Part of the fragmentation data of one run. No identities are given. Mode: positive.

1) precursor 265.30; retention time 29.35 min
57.068 66
95.084 53
105.068 83
105.071 91
107.083 69
109.099 54
119.079 44
119.082 100
129.066 51
131.081 45
131.085 51
133.101 73
143.083 75
145.097 88
147.113 53
157.097 71
159.079 47
159.111 72
159.115 68
169.097 60
171.113 61
173.131 50
181.098 48
183.112 46
197.132 50
199.142 43
229.191 53
256.299 80

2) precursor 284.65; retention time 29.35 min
55.053 60
81.068 57
93.069 48
95.081 54
95.085 77
105.066 64
105.071 80
107.085 75
109.098 47
119.084 100
121.099 85
131.082 75
133.098 91
143.083 60
145.096 48
145.099 76
145.102 59
155.082 55
157.097 56
159.113 46
171.115 51
183.113 51
183.117 61
195.117 53
197.134 52
221.131 48
281.185 54
281.189 57

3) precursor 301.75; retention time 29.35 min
55.054 38
69.069 46
81.066 38
95.083 37
105.068 35
105.071 41
107.082 39
107.085 58
119.084 56
121.097 57
121.101 43
131.084 35
131.087 40
133.101 46
145.099 56
157.097 36
157.101 36
159.117 52
169.100 46
173.131 48
181.100 39
183.115 42
197.130 43
209.132 35
297.179 50
297.186 39
298.341 45
299.198 100

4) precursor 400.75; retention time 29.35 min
107.085 95
109.099 93
119.082 100
119.085 75
121.097 87
121.101 95
123.114 75
123.117 78
133.096 84
133.101 79
135.117 100
147.115 89
159.111 94
159.115 76
171.115 93
187.150 71
225.160 71
377.214 70
379.232 73
381.233 76
383.239 75
385.234 90
385.265 87
387.224 67
389.213 81
393.200 83
393.281 69
395.215 68

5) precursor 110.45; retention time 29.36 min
51.023 4
53.038 3
55.053 4
55.933 10
57.934 100
58.064 17
59.073 7
59.930 35
61.927 3
62.929 21
64.926 5
65.037 3
67.051 3
67.934 4
71.928 19
72.937 17
77.037 7
79.052 4
80.049 3
80.971 9
81.935 4
83.936 4
89.937 3
89.940 4
91.054 6
98.960 7
100.954 3
103.954 3

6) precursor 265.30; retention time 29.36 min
55.053 49
57.069 50
69.069 51
81.068 58
95.084 51
105.068 82
107.085 61
119.084 81
129.066 63
131.081 72
131.084 74
133.098 54
133.101 61
143.085 72
145.101 100
147.113 66
147.120 53
155.082 52
157.101 76
157.104 64
159.117 67
171.115 48
171.118 56
173.094 57
173.130 59
256.294 59
256.299 59
256.303 58

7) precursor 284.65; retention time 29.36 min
55.053 51
81.067 57
81.070 48
95.083 58
105.066 83
107.082 83
109.064 49
109.096 72
119.079 54
119.084 100
121.099 88
129.068 51
131.084 64
133.099 77
143.082 69
145.097 53
145.101 98
147.115 49
157.097 68
157.102 62
159.115 57
169.097 56
171.116 65
173.131 63
209.134 53
281.154 49
281.187 58
282.221 49

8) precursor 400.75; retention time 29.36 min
57.067 48
95.084 63
105.066 53
107.083 74
109.099 100
119.082 73
119.085 68
121.097 69
121.104 49
123.116 50
133.099 67
135.078 53
135.115 66
143.082 49
145.099 52
145.102 51
147.115 54
157.099 65
159.113 50
173.094 50
173.133 53
185.131 48
187.109 48
377.203 73
377.255 52
379.262 55
381.282 49
393.239 60

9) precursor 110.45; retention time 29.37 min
51.020 4
53.039 3
55.054 3
55.933 10
57.934 100
58.064 17
59.073 7
59.929 34
61.928 4
62.929 21
64.926 6
65.038 4
67.054 3
67.932 3
67.935 4
71.928 23
72.936 19
77.037 7
79.054 5
80.049 3
80.971 8
81.937 5
83.936 5
89.938 5
91.053 7
98.961 10
103.952 3
105.069 3

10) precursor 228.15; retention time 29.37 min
55.053 51
67.052 37
69.069 38
77.037 44
79.052 47
81.067 41
81.070 48
91.052 57
93.069 51
95.084 42
105.068 100
107.082 44
119.084 83
119.088 40
121.099 39
128.059 37
129.068 55
131.082 55
133.097 48
133.101 43
142.072 38
143.083 53
145.097 58
155.085 42
157.097 65
157.100 39
159.115 43
171.116 37

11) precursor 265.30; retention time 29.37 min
55.053 53
57.069 58
69.068 63
91.052 53
95.084 55
98.982 99
105.066 85
107.083 66
107.086 58
109.097 59
109.102 55
119.082 100
119.087 55
121.097 53
131.082 53
133.099 82
133.102 60
143.085 70
145.097 85
145.102 74
147.113 56
157.097 87
157.100 78
159.115 88
171.114 68
185.129 58
199.141 54
256.296 60

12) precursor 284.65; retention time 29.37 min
67.055 64
69.068 72
95.081 69
95.084 93
105.068 87
107.083 86
109.097 61
109.100 66
119.082 90
119.085 100
121.099 89
131.082 64
131.087 78
133.099 69
143.085 79
145.099 63
145.102 62
147.111 68
157.097 66
157.100 63
159.116 71
161.129 68
169.097 64
169.100 83
183.111 79
199.145 64
223.144 62
281.189 91

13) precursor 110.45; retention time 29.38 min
51.022 4
53.038 3
55.053 4
55.934 9
57.934 100
58.064 16
59.072 8
59.929 38
61.927 3
62.928 21
64.926 4
65.036 4
67.052 3
67.932 3
71.928 18
72.936 19
77.037 9
79.054 4
80.048 3
80.972 7
81.937 3
83.936 5
89.937 4
89.940 4
91.052 7
98.960 7
100.956 3
105.068 3

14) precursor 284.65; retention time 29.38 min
55.051 73
55.054 72
57.069 53
69.068 75
81.067 73
81.070 62
93.070 100
95.084 70
95.087 57
105.069 85
107.082 61
107.086 86
109.100 67
119.082 66
119.085 58
121.096 67
121.099 61
131.082 56
133.099 86
143.083 64
145.100 68
147.116 65
157.095 63
157.099 58
159.115 91
171.114 77
185.132 57
281.189 65

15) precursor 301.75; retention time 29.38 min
55.053 34
95.085 32
105.065 40
105.068 37
107.083 58
109.099 47
119.085 45
121.100 31
133.097 41
143.080 29
143.085 41
145.099 65
145.104 42
157.099 30
159.115 40
169.100 31
171.113 36
173.128 34
183.113 30
195.112 43
197.132 34
209.134 35
235.146 32
297.149 29
298.341 36
298.346 41
299.198 100
299.202 84

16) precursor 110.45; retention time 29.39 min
51.022 3
55.052 3
55.934 9
57.934 100
58.064 14
59.072 9
59.930 34
61.926 3
62.928 22
64.926 6
65.037 4
67.052 3
67.934 4
71.928 19
72.937 18
77.037 7
79.052 4
80.047 3
80.972 9
81.937 3
83.936 4
89.938 5
91.052 6
98.960 7
98.963 5
98.965 3
100.953 3
103.954 3

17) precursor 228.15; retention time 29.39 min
55.053 56
57.068 35
77.037 39
79.052 42
81.067 52
81.070 40
91.054 73
93.067 48
95.084 58
95.087 41
105.065 73
105.068 100
107.083 44
117.068 40
119.084 89
121.099 44
129.066 41
131.082 55
131.085 53
133.099 50
142.074 44
143.083 74
145.095 45
145.099 45
155.082 45
157.101 58
159.116 38
169.097 41

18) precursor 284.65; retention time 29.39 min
55.052 83
60.080 58
69.069 86
69.071 66
81.067 72
93.067 72
95.083 100
105.068 82
107.082 80
107.085 79
109.096 59
109.099 75
109.102 73
119.081 82
119.085 68
121.097 72
131.084 93
133.101 71
145.095 77
145.099 65
147.113 58
157.101 71
159.113 57
171.111 59
171.115 61
183.115 67
209.130 58
281.189 64

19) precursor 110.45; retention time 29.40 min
51.021 3
55.053 4
55.933 8
57.934 100
58.064 15
59.072 8
59.930 29
61.925 3
62.928 19
64.927 4
65.037 3
67.052 3
67.932 3
71.928 17
72.936 17
77.037 7
79.052 3
80.047 3
80.972 12
81.937 4
83.936 4
85.931 2
89.938 4
91.054 6
98.960 6
98.963 5
100.956 2
103.954 3

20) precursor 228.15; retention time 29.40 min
55.053 54
77.037 45
79.054 48
81.068 66
91.054 63
93.069 66
95.084 43
105.066 100
105.069 88
107.083 47
117.070 42
119.084 90
128.060 44
129.066 42
131.084 54
133.099 67
141.067 42
142.073 38
143.082 53
143.087 38
145.097 53
155.083 57
157.099 51
159.115 45
165.066 39
169.102 43
171.115 48
181.099 38

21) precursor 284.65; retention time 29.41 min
55.052 60
57.067 64
57.069 53
60.080 46
69.068 54
81.067 46
91.054 51
93.067 48
95.081 43
95.085 52
105.065 53
107.082 64
107.085 66
109.099 100
119.084 53
121.097 55
121.101 49
123.114 51
131.082 42
133.099 58
135.112 60
145.099 54
145.102 49
157.099 44
159.115 56
171.115 48
185.131 47
195.114 42

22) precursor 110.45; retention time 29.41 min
51.021 3
55.052 3
55.933 9
57.934 100
58.064 20
59.072 8
59.930 38
61.927 4
62.928 22
62.958 3
62.961 4
64.926 5
65.038 4
67.054 3
67.932 4
67.935 3
71.928 19
72.936 21
77.037 10
79.052 4
80.972 19
81.937 5
83.937 5
89.938 4
91.052 8
98.961 5
103.954 3
105.068 3

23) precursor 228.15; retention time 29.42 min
55.054 44
67.052 50
77.037 41
79.052 45
81.068 51
91.052 66
93.069 47
95.083 47
105.068 100
107.083 57
107.086 43
109.099 37
117.067 38
119.082 78
119.085 84
121.099 38
128.060 37
129.068 47
131.081 46
131.084 51
133.101 47
143.085 55
145.099 55
147.115 37
155.083 46
157.099 47
169.097 39
171.115 38

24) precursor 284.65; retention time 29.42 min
55.053 77
55.055 52
57.068 76
69.067 74
69.069 100
69.072 48
71.083 51
81.070 83
83.083 59
83.086 50
93.067 54
95.083 71
95.085 63
105.066 57
105.069 68
107.080 62
107.085 61
109.100 97
117.067 50
119.082 70
121.099 96
131.082 58
133.101 56
143.085 50
145.095 54
145.099 53
171.118 50
281.189 61

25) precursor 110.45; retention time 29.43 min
51.022 3
55.054 3
55.933 10
57.934 100
58.064 14
59.072 7
59.930 35
61.926 3
62.928 18
62.935 3
62.962 3
64.926 5
65.038 4
67.934 4
71.928 20
72.936 18
77.037 8
79.051 4
80.966 3
80.972 23
81.937 4
83.935 3
83.937 3
89.938 5
91.052 7
98.960 6
100.953 3
100.956 3

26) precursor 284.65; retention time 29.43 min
55.054 85
57.068 87
67.052 56
69.067 64
69.069 100
81.067 76
81.070 62
83.083 51
93.069 70
95.084 96
95.088 56
105.068 79
107.083 79
109.100 67
119.081 64
119.085 79
121.099 64
133.097 51
133.102 58
135.117 64
145.094 50
157.099 46
159.113 60
159.116 65
171.115 59
183.113 51
207.110 53
281.191 85

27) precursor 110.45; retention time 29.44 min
51.022 3
55.053 3
55.934 7
57.934 100
58.064 15
59.071 6
59.074 4
59.930 27
62.927 14
62.957 3
62.961 3
64.927 4
65.037 3
67.934 3
71.928 15
72.936 16
77.037 9
79.052 4
80.972 24
81.935 4
83.935 3
83.938 3
89.938 3
91.054 6
98.958 5
98.961 5
98.967 3
98.982 3

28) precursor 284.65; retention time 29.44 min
55.053 55
57.068 82
69.068 56
81.068 59
83.083 40
83.087 45
93.067 43
93.070 40
95.085 59
105.068 100
107.080 52
107.086 54
109.099 66
119.082 46
119.087 41
121.096 43
121.099 58
131.084 44
133.098 70
133.101 49
135.115 47
143.083 43
145.097 51
157.095 42
157.102 50
159.113 52
193.094 42
282.221 50

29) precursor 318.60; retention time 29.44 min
107.082 39
121.099 39
129.068 57
133.099 36
145.099 44
152.055 39
152.058 72
153.067 70
153.078 53
157.097 58
157.104 40
159.113 35
197.128 35
215.022 97
215.026 100
228.089 35
233.033 40
233.037 47
251.042 44
311.280 39
311.287 45
311.292 90
312.356 47
312.361 75
313.180 35
315.198 40
315.225 44
315.230 42

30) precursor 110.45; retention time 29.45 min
51.022 4
55.934 9
57.934 100
58.064 16
59.072 8
59.930 34
61.925 3
61.927 3
62.928 20
62.960 4
64.925 5
64.927 5
65.038 4
67.934 3
71.928 19
72.936 20
77.037 9
79.052 4
80.048 4
80.972 25
81.937 4
83.935 5
83.938 4
89.938 5
91.052 7
98.961 7
100.954 3
103.954 4

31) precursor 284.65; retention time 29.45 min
55.052 72
55.054 71
57.069 100
67.053 57
69.069 100
81.068 89
83.084 96
95.083 63
105.069 84
107.082 76
107.086 79
109.099 88
117.067 71
119.082 90
121.099 87
131.085 79
133.096 85
133.099 89
135.117 62
143.083 80
145.099 96
147.115 58
157.101 62
159.117 58
169.095 65
171.118 58
181.100 58
185.129 64

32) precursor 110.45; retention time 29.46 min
51.023 4
55.052 3
55.934 9
57.934 100
58.064 14
59.072 7
59.930 32
61.926 3
62.928 19
62.960 3
62.962 4
64.926 6
65.038 3
67.052 3
67.932 3
71.928 20
72.936 15
77.037 8
79.052 4
80.972 20
81.935 3
83.936 4
89.938 4
91.052 6
98.961 6
98.964 5
103.954 3
105.069 3

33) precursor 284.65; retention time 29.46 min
55.053 62
57.069 83
69.068 74
81.068 76
83.084 78
95.083 67
95.085 62
105.068 66
107.083 83
107.086 77
109.099 71
109.102 81
119.082 100
121.099 72
121.102 52
133.097 69
133.102 94
134.092 50
135.118 62
145.101 88
147.111 55
157.099 57
167.085 78
171.113 74
173.130 51
195.115 55
281.189 51
282.224 60

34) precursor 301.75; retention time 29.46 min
95.085 58
107.083 57
119.082 86
119.087 66
121.099 100
131.084 57
133.097 64
133.101 98
143.083 60
145.099 80
147.115 58
157.097 55
157.101 59
159.113 76
169.100 68
171.111 57
171.115 86
183.113 56
195.115 79
197.128 60
209.130 55
297.190 77
298.341 58
298.348 67
299.193 75
299.198 92
299.203 95
299.210 58

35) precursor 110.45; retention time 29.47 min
51.023 3
55.054 3
55.934 9
57.934 100
58.064 10
59.072 7
59.930 28
61.926 3
62.928 18
64.927 5
65.038 3
67.052 3
67.932 3
71.928 17
72.936 17
77.037 7
77.039 5
79.054 4
80.972 13
81.937 3
83.936 3
89.938 4
91.052 6
91.055 5
98.960 8
98.964 4
100.954 3
105.068 3

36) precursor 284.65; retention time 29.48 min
55.051 60
55.053 100
57.067 78
57.069 76
69.069 58
69.072 75
79.054 50
81.067 80
83.082 61
105.068 68
107.083 94
107.086 49
109.097 98
109.100 70
119.082 77
121.097 54
121.102 65
135.115 48
143.082 54
145.097 56
145.101 66
147.113 57
157.101 59
159.115 55
161.129 51
165.047 48
183.117 59
193.102 65

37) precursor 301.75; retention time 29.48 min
55.053 44
57.067 58
69.068 53
95.084 57
105.068 63
107.083 81
109.100 48
119.082 65
119.085 100
121.101 52
131.081 48
133.097 67
145.101 76
157.097 56
169.099 52
171.113 58
173.131 54
183.110 50
183.113 52
197.128 66
209.126 46
209.134 65
297.183 91
298.334 57
298.339 62
298.344 84
299.200 91
299.208 73

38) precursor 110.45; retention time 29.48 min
51.022 3
55.053 3
55.933 8
57.934 100
58.064 16
59.072 7
59.929 34
61.926 4
62.928 19
64.927 5
65.038 4
67.054 3
67.934 4
71.928 20
72.936 16
74.936 3
77.037 7
79.052 4
80.970 8
80.972 11
81.937 4
83.935 4
89.937 4
89.940 3
91.053 5
98.960 7
100.954 3
105.068 3

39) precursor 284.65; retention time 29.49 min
55.052 48
55.054 61
57.069 66
67.052 45
69.066 58
69.069 100
81.068 48
95.082 52
95.085 53
105.069 59
107.082 59
107.086 59
109.097 61
109.100 49
119.082 84
121.099 60
121.102 49
123.113 46
133.097 52
133.101 77
143.082 51
143.085 61
145.099 55
157.100 49
159.115 44
181.099 45
183.115 44
282.221 44

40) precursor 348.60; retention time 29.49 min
55.053 3
57.068 3
57.071 3
69.069 5
109.099 3
111.113 3
111.116 4
119.080 3
119.087 3
121.099 3
123.114 3
133.099 3
143.083 3
145.097 3
145.100 3
147.115 3
165.046 100
166.047 6
167.040 3
179.063 4
275.162 3
303.147 7
303.154 6
335.178 43
336.176 9
336.181 11
337.178 3
337.185 3

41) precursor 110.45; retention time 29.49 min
51.021 4
53.038 3
55.053 4
55.934 8
57.934 100
58.063 13
59.071 6
59.929 33
61.926 3
62.928 20
64.926 4
65.035 4
65.038 4
67.934 3
71.927 17
71.933 3
72.936 15
77.037 7
79.051 3
80.972 6
81.935 4
83.935 3
83.937 3
89.940 3
91.053 6
98.960 8
100.954 3
105.069 3

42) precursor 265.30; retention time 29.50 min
55.053 37
81.070 55
95.082 38
98.983 81
105.068 83
107.083 59
109.100 53
119.082 59
119.085 63
119.088 42
121.100 49
131.080 43
131.084 48
133.097 48
143.085 38
145.099 59
155.083 41
157.097 52
157.100 58
159.113 54
159.116 39
169.097 42
171.116 52
175.086 100
183.111 35
183.119 46
197.128 40
256.296 88

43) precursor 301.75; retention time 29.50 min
57.068 33
81.068 34
93.069 46
95.085 60
105.068 46
107.082 33
109.099 44
119.082 38
119.085 37
121.099 47
123.113 34
131.084 39
133.099 37
143.082 34
145.097 35
147.115 43
157.097 46
157.102 34
159.115 45
161.127 33
169.095 44
195.114 35
197.126 34
235.146 35
298.336 59
298.341 100
299.198 57
299.205 38

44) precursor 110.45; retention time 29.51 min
51.022 3
53.039 3
55.052 3
55.934 11
57.934 100
58.064 17
59.072 7
59.930 34
61.927 4
62.929 23
64.926 6
65.038 4
67.052 3
67.934 5
67.936 3
71.927 17
72.936 20
77.037 9
79.054 4
80.049 3
80.972 5
81.935 5
83.936 5
89.938 4
91.054 7
98.960 10
100.954 3
103.954 3

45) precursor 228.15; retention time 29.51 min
55.052 39
55.054 50
77.037 43
79.052 40
81.068 53
91.054 75
93.069 63
95.084 51
105.068 96
107.082 42
107.085 51
109.099 41
119.084 100
123.042 47
129.066 38
129.070 49
131.082 49
133.099 61
142.074 43
143.083 56
145.099 68
147.113 41
155.083 44
157.101 53
169.097 42
179.106 53
212.047 38
212.051 54

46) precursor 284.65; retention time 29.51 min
57.068 95
67.054 91
69.069 67
81.067 61
81.070 90
83.084 62
95.083 82
105.068 85
107.083 88
107.086 70
109.099 69
109.102 59
119.082 79
119.085 62
121.097 73
121.102 71
123.114 57
133.097 61
145.099 86
147.115 73
157.095 61
157.099 100
159.113 64
165.047 76
167.082 80
173.131 59
195.077 61
281.189 64

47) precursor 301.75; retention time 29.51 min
81.068 35
105.068 39
107.082 33
107.086 39
109.099 44
119.084 72
121.101 37
131.081 35
133.099 47
133.102 39
135.115 35
145.095 47
145.099 41
155.083 36
157.099 41
159.115 36
159.118 39
169.097 49
171.116 40
197.092 33
197.132 34
223.144 52
297.186 36
298.339 75
298.344 100
298.356 49
299.195 47
299.353 50

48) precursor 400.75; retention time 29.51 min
95.084 13
109.097 12
109.100 13
119.084 14
121.099 12
133.099 15
145.101 13
147.115 13
159.115 15
169.102 12
173.131 18
223.142 11
237.129 12
263.179 11
311.292 100
312.293 20
312.301 15
312.306 12
375.229 12
379.262 15
381.241 16
389.248 14
391.251 13
393.239 18
393.272 12
393.278 21
395.290 14
399.194 11

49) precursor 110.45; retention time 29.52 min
51.023 4
53.039 3
55.934 9
57.934 100
58.064 19
59.071 7
59.930 31
61.926 4
62.928 21
64.926 6
65.037 4
67.052 3
67.932 4
71.928 19
72.936 19
77.037 8
79.054 5
80.047 3
80.972 4
81.935 4
83.937 3
89.938 4
91.052 7
98.960 8
100.956 4
103.953 3
105.066 3
108.078 3

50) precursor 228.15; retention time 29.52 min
55.053 52
67.052 40
77.038 51
79.052 40
79.055 52
81.068 65
91.052 65
93.069 54
95.081 39
95.084 54
105.069 100
107.083 55
109.099 42
119.082 88
119.085 87
123.042 57
129.066 56
131.081 39
131.084 45
133.097 66
133.101 58
142.076 41
143.083 58
145.099 64
147.113 42
157.097 56
179.104 54
212.047 43

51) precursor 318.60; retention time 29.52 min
57.069 3
60.080 13
71.084 1
312.363 100
312.368 95
313.329 1
313.341 3
313.351 6
313.364 31
314.368 4

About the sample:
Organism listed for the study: Water
This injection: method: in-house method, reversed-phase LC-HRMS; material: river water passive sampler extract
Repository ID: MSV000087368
